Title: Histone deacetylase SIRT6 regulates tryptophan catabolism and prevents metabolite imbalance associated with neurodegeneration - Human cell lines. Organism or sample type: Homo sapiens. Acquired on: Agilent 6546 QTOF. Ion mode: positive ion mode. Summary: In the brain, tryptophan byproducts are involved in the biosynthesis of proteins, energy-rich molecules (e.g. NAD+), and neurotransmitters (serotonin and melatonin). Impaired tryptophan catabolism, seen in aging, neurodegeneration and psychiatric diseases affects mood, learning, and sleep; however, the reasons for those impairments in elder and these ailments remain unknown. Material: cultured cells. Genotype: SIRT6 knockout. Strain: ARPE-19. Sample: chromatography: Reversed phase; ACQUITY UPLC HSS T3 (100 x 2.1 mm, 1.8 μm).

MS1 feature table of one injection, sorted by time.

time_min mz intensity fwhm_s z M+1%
7.83 280.960 3.4e4 55 2 18
7.83 495.295 2.8e4 5 - -
7.83 359.228 2.3e4 9 - -
7.83 332.216 2.1e4 6 - -
7.83 151.035 2.0e4 53 - -
7.83 104.107 2.0e4 53 - -
7.85 569.313 7.4e4 5 1 27
7.85 453.342 6.2e4 5 - -
7.85 156.042 3.8e4 20 - -
7.85 173.164 3.8e4 5 - -
7.85 564.357 3.1e4 5 - -
7.85 374.228 2.8e4 6 - -
7.85 275.102 2.5e4 5 - -
7.85 539.266 2.4e4 6 - -
7.85 934.968 2.4e4 13 - -
7.85 934.681 2.2e4 11 - -
7.87 584.500 3.4e4 5 - -
7.87 584.701 3.2e4 5 - -
7.87 80.948 2.9e4 20 - -
7.87 158.961 2.3e4 51 - -
7.87 584.299 2.2e4 5 - -
7.87 65.012 2.2e4 54 - -
7.87 730.373 2.2e4 5 - -
7.87 584.901 2.2e4 5 - -
7.87 239.236 2.0e4 59 - -
7.87 935.039 1.9e4 11 - -
7.87 487.250 1.9e4 5 - -
7.89 90.976 6.7e4 23 - -
7.89 570.348 6.4e4 5 - -
7.89 253.140 2.5e4 11 - -
7.89 934.754 2.1e4 11 - -
7.91 199.094 1.1e5 10 1 11
7.91 196.094 1.1e5 5 - -
7.91 197.078 4.9e4 5 - -
7.91 128.107 3.4e4 6 - -
7.91 156.102 3.3e4 5 - -
7.91 167.012 2.7e4 54 - -
7.91 125.986 2.4e4 61 - -
7.91 101.059 2.0e4 11 - -
7.93 819.046 1.2e5 8 - -
